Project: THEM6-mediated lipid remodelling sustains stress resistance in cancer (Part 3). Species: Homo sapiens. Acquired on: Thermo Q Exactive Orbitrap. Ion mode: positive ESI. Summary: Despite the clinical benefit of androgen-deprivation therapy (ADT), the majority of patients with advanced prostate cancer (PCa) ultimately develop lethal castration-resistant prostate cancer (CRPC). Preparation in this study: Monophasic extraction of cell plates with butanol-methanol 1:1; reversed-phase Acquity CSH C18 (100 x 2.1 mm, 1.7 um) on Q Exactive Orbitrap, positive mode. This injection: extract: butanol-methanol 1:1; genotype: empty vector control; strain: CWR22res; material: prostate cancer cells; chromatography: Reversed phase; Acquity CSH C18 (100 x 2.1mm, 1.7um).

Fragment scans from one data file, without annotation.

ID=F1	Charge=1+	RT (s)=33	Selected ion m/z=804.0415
#mz I
97.0278 5
168.0646 6
186.0754 18
204.0860 100
405.0085 8
705.1382 6
END

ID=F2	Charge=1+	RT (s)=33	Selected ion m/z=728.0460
#mz I
148.9654 12
296.9534 14
426.9882 100
427.3834 14
499.1376 15
529.1738 15
625.3840 14
END

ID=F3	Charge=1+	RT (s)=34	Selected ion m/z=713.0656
#mz I
61.9565 2
116.9877 3
123.9460 2
177.0422 18
179.0398 26
204.0864 3
230.0443 3
283.0486 30
285.0461 100
287.0429 48
289.0383 6
319.8437 3
321.2050 3
336.0516 15
338.0494 60
340.0460 48
342.0431 8
391.0490 4
393.0502 5
393.6847 3
475.2824 3
602.6086 3
640.3500 3
679.5563 3
END

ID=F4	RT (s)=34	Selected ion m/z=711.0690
#mz I
70.9975 6
72.9427 7
81.0918 6
118.0629 6
174.1580 6
177.0432 15
179.0407 17
238.7475 6
283.0489 56
285.0461 100
287.0444 23
336.0528 22
338.0492 55
340.0476 23
389.0587 7
391.0553 8
675.1580 8
END

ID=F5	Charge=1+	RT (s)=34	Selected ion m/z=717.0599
#mz I
77.8879 19
83.8736 18
179.0398 25
186.0614 22
209.7756 20
225.2755 27
226.1785 21
285.0464 31
287.0428 100
289.0397 28
292.9598 65
340.0469 43
342.0419 37
345.9632 35
387.1300 25
444.9524 24
END

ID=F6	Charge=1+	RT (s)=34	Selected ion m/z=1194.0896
#mz I
91.9296 76
102.8669 78
103.9073 100
322.2864 89
END

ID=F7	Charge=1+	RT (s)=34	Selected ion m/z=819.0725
#mz I
64.6068 70
72.6390 73
73.4879 71
92.9510 82
161.2291 100
165.5254 78
535.7199 93
727.8808 85
END

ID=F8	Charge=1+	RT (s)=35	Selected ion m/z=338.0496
#mz I
62.0340 2
104.1066 12
160.0354 3
164.0296 7
164.9297 3
180.8234 2
191.0404 9
220.0666 2
221.0175 15
235.2734 2
242.0012 5
256.9480 2
280.0910 100
END

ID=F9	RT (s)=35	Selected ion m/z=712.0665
#mz I
52.9086 74
81.9910 85
134.1399 100
140.9512 79
554.6675 99
END

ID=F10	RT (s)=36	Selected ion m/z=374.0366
#mz I
80.9476 3
120.0028 6
134.0189 1
169.9855 7
216.9220 1
237.9725 3
245.9479 1
305.9593 1
328.0706 1
340.0470 2
356.0249 1
374.0356 100
END

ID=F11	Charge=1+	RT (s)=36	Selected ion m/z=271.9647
#mz I
80.9477 1
120.0029 2
134.0184 5
135.0024 3
135.9767 26
136.0059 4
136.0224 2
136.0475 4
140.0685 1
154.0466 3
154.0585 2
160.0341 9
161.0372 2
204.0556 2
214.0056 100
226.0363 1
232.0178 1
271.9638 32
END

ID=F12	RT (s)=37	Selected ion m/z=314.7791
#mz I
64.9753 13
118.0856 23
120.0032 32
134.0188 38
135.0025 100
135.9766 24
140.0677 17
149.9927 22
150.0130 15
160.0338 52
180.1473 15
199.9538 15
214.0054 20
END

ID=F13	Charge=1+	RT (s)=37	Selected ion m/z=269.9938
#mz I
134.0184 100
202.0056 1
END

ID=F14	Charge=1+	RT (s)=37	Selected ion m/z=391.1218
#mz I
71.0855 2
104.1068 12
112.8952 4
120.0026 4
134.0182 3
149.0227 16
167.0331 6
198.9739 10
214.0058 5
219.0853 2
221.0181 15
260.9636 2
280.0602 4
280.0911 100
281.9927 13
391.1189 2
END

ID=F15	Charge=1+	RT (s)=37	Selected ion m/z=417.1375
#mz I
96.9217 10
104.1071 10
119.0434 3
140.0444 3
142.0056 4
149.8466 3
177.0249 5
198.9737 17
214.0052 4
221.0186 9
280.0909 100
280.1195 6
281.0955 12
281.9939 4
284.7800 4
302.0735 5
325.3514 4
401.1829 3
417.1363 5
END

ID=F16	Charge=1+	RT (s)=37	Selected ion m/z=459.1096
#mz I
85.1158 10
103.8723 11
104.1073 11
112.8950 25
221.0174 14
280.0919 100
391.0107 44
END

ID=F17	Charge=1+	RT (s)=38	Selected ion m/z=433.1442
#mz I
54.0833 14
104.1067 23
179.0477 20
221.0181 25
238.9794 18
268.9002 20
280.0909 100
296.0655 36
END

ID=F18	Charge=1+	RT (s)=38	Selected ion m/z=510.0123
#mz I
117.0665 5
152.0508 5
185.8902 5
358.3781 5
374.0355 100
390.0090 11
396.0121 9
END

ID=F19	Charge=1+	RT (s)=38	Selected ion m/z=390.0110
#mz I
117.8880 3
185.9586 3
344.1273 3
390.0095 100
END

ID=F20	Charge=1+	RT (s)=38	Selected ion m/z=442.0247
#mz I
68.9901 6
93.0693 6
305.9083 9
374.0359 100
END

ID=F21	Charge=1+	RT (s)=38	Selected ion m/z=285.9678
#mz I
80.9479 4
83.9417 4
121.0165 3
149.9924 100
150.0126 9
164.9300 4
180.9039 11
189.9743 4
196.8775 11
280.7817 4
END

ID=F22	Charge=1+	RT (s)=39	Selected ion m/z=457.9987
#mz I
77.8818 20
103.9056 19
188.1265 21
348.9143 26
374.0359 50
390.0099 100
END

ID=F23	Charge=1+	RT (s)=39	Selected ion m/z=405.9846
#mz I
50.9536 11
53.9180 11
68.9506 14
88.0736 15
134.0190 19
163.1692 16
172.9928 15
242.9958 15
405.9830 100
END

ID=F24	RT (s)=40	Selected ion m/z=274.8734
#mz I
122.9241 100
177.0245 4
207.0137 5
END

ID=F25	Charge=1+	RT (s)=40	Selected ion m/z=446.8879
#mz I
56.9910 53
75.0406 68
241.1236 77
242.9268 100
325.8890 74
426.7797 69
END

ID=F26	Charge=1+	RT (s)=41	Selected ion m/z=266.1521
#mz I
52.9899 7
53.0178 8
114.8919 8
251.9971 9
266.1495 100
END

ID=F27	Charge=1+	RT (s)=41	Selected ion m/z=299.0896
#mz I
50.0762 66
51.9951 64
64.6502 73
66.7390 78
74.4675 76
108.7166 79
159.5669 89
247.3337 100
END

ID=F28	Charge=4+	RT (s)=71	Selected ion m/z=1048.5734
#mz I
368.4058 55
381.8680 61
437.0286 56
638.4022 66
968.4334 79
3085.9807 100
END

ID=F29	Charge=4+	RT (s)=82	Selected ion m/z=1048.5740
#mz I
594.8358 63
1140.9762 64
1141.2277 63
3798.9170 100
END

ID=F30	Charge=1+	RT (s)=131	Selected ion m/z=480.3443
#mz I
64.0673 7
104.1068 35
165.0108 8
220.1307 10
223.0628 90
225.0402 10
281.0499 23
297.0814 42
299.0600 47
339.2873 16
355.0686 38
371.1010 17
480.3450 100
END

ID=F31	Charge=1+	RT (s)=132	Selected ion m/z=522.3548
#mz I
104.1066 94
113.8429 46
184.0730 100
199.7605 34
END

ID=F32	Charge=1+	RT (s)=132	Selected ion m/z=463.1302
#mz I
50.9701 22
223.0642 100
299.0615 94
326.7724 34
355.0703 63
454.1356 40
END

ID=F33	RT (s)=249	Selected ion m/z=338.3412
#mz I
59.9697 8
79.0583 10
111.9830 10
119.8394 8
142.9476 100
279.1575 11
338.3406 46
END

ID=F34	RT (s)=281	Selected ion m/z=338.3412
#mz I
109.8971 7
142.9478 100
147.0980 8
168.1488 6
233.9085 7
338.3418 33
END

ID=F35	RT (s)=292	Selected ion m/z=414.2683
#mz I
77.0388 6
120.9658 100
218.9427 16
274.9016 8
351.7560 7
361.8161 6
414.2729 12
END

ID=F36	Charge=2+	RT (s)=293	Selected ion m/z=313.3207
#mz I
56.0603 19
59.7205 20
65.8865 20
83.3709 19
98.9568 19
115.2896 20
131.6926 22
233.4759 25
242.8161 21
280.7295 24
313.3208 100
351.1746 25
END

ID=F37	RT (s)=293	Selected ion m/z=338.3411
#mz I
51.0117 7
83.0853 7
118.8997 6
142.9478 100
335.6974 7
338.3409 21
END

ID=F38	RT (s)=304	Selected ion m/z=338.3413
#mz I
91.8767 6
97.1005 8
142.9477 100
321.3174 10
338.3406 28
END

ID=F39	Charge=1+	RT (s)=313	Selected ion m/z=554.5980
#mz I
79.1125 11
224.0893 13
256.8113 13
268.2983 100
287.0873 13
341.3505 15
410.0135 16
554.5956 26
END

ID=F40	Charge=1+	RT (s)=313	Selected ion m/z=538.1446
#mz I
223.0629 74
254.0312 13
299.0615 100
340.7575 12
END
